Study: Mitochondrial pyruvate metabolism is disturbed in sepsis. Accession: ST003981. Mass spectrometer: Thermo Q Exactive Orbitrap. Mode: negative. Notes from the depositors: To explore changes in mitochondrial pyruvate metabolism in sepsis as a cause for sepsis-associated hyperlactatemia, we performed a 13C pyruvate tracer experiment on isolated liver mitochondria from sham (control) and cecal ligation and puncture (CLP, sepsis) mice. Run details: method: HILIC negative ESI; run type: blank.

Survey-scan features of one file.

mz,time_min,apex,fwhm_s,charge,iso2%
211.061,14.12,4.3e5,93,-,-
211.028,14.12,3.5e5,22,-,-
243.087,14.13,3.8e5,725,-,-
342.246,14.13,3.3e5,105,-,-
229.032,14.15,3.7e5,31,-,-
272.149,14.17,3.4e5,117,-,-
131.035,14.18,8.7e6,16,1,-
103.040,14.19,8.8e6,35,-,-
129.092,14.19,1.1e6,86,-,-
139.040,14.19,6.8e5,4,-,-
163.025,14.19,4.1e5,54,-,-
130.087,14.20,7.0e5,86,-,-
167.071,14.20,5.3e5,21,-,-
163.050,14.21,3.3e5,808,-,-
131.035,14.22,8.2e6,11,-,-
225.113,14.22,3.6e5,66,-,-
85.066,14.24,4.9e5,43,-,-
213.078,14.26,1.8e6,12,-,-
341.243,14.27,1.5e6,123,-,-
149.009,14.30,7.5e5,20,-,-
286.165,14.31,8.8e5,149,-,-
103.040,14.32,7.6e6,11,-,-
263.212,14.32,3.8e5,93,-,-
188.056,14.33,4.7e6,26,1,-
270.134,14.33,7.2e5,39,-,-
96.960,14.35,5.9e6,40,-,-
139.040,14.37,7.1e5,9,-,-
213.078,14.38,1.9e6,14,-,-
131.035,14.40,6.5e6,5,-,-
248.999,14.42,5.0e5,27,-,-
264.963,14.42,4.7e5,24,-,-
166.996,14.44,4.1e6,28,1,-
118.999,14.44,1.1e6,27,-,-
244.939,14.45,1.5e6,24,-,-
260.149,14.45,6.2e5,170,-,-
200.949,14.46,5.9e5,23,-,-
313.016,14.47,4.8e5,21,-,-
145.017,14.47,4.7e5,16,-,-
242.176,14.48,6.3e5,96,-,-
227.017,14.51,5.2e5,31,-,-
116.929,14.52,1.5e7,3,-,-
299.920,14.52,5.5e5,16,-,-
243.050,14.52,4.1e5,24,-,-
131.035,14.53,5.8e6,65,-,-
256.991,14.53,5.1e5,14,-,-
134.895,14.53,3.4e5,43,-,-
201.077,14.56,1.4e6,42,-,-
155.035,14.56,4.7e5,66,-,-
276.965,14.57,5.9e5,15,-,-
189.040,14.60,3.3e5,51,-,-
124.040,14.61,8.7e5,79,-,-
214.181,14.64,7.1e6,163,1,-
131.071,14.64,1.4e6,98,-,-
97.066,14.64,6.0e5,47,-,-
191.020,14.65,1.8e6,59,-,-
173.009,14.65,8.5e5,27,-,-
236.129,14.65,3.7e5,101,-,-
213.078,14.69,2.0e6,16,-,-
88.988,14.70,1.1e7,15,-,-
88.988,14.73,1.3e7,3,1,-
292.103,14.74,3.4e5,17,-,-
156.067,14.76,1.2e6,48,-,-
116.983,14.76,5.9e5,32,-,-
188.913,14.76,3.9e5,28,-,-
88.988,14.79,1.4e7,2,-,-
116.929,14.80,1.5e7,5,-,-
173.082,14.80,5.9e6,62,-,-
147.030,14.80,3.3e6,4,-,-
238.108,14.80,1.1e6,70,1,-
170.991,14.80,8.7e5,35,-,-
103.040,14.81,8.3e6,85,-,-
229.071,14.81,4.0e5,594,-,-
225.076,14.81,3.8e5,289,-,-
284.110,14.82,5.7e5,33,-,-
213.078,14.83,1.9e6,4,-,-
113.061,14.86,1.4e6,47,-,-
145.051,14.87,5.7e6,58,1,-
147.030,14.87,3.3e6,21,-,-
200.129,14.87,2.2e6,77,-,-
174.085,14.87,5.9e5,46,-,-
158.893,14.89,5.5e5,151,-,-
171.911,14.90,4.1e5,38,-,-
75.009,14.93,5.6e6,85,-,-
97.030,14.93,3.0e6,25,-,-
71.014,14.93,1.1e6,99,-,-
224.056,14.94,3.3e6,28,1,-
139.040,14.94,7.6e5,510,-,-
216.087,14.98,3.3e5,70,-,-
171.030,14.98,3.2e5,12,-,-
111.082,15.02,9.6e6,43,1,-
99.006,15.03,6.4e5,180,-,-
182.988,15.03,4.2e5,75,-,-
250.108,15.04,4.8e5,46,-,-
205.035,15.05,1.7e6,23,-,-
237.074,15.06,4.8e5,26,-,-
177.040,15.09,1.3e6,46,-,-
144.045,15.10,3.7e5,76,-,-
175.097,15.11,1.4e7,42,1,-
213.078,15.11,1.9e6,16,-,-
146.090,15.11,9.6e5,39,-,-
